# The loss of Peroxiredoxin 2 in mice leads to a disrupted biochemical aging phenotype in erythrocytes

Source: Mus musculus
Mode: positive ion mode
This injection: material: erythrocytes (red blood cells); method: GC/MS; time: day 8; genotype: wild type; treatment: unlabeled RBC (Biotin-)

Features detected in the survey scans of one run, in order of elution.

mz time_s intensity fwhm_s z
340.0 994 8.2e4 2 -
131.1 994 8.0e4 3 -
326.1 994 7.4e4 4 -
431.2 994 7.1e4 1 -
66.2 994 6.3e4 2 -
356.2 995 7.6e4 1 -
401.1 995 6.9e4 4 -
119.0 995 1.1e5 2 -
135.1 995 1.1e5 2 -
210.2 995 7.4e4 3 -
133.0 995 2.0e5 5 -
280.4 996 1.5e5 2 -
329.1 996 7.9e4 1 -
163.0 996 6.2e4 3 -
134.6 996 8.4e4 2 -
206.3 996 2.9e5 2 -
339.1 997 7.1e4 2 -
72.4 997 2.0e5 2 -
149.1 997 1.1e5 4 -
430.1 997 7.9e4 7 -
251.0 997 6.7e4 5 -
96.7 997 9.5e4 1 -
266.1 997 6.6e4 1 -
132.5 997 9.3e4 2 -
295.1 997 8.9e4 1 -
71.8 997 8.7e4 2 -
415.1 997 7.2e4 2 -
145.7 997 7.1e4 3 -
249.0 998 9.5e4 3 -
118.7 998 7.5e4 2 -
222.1 998 6.5e4 4 -
69.1 998 6.3e4 2 -
91.2 998 6.2e4 3 -
325.0 998 1.8e5 6 -
192.1 998 1.1e5 6 -
78.1 998 6.4e4 2 -
340.4 998 1.2e5 2 -
220.6 998 7.6e4 2 -
354.7 998 7.4e4 2 -
253.2 999 7.5e4 1 -
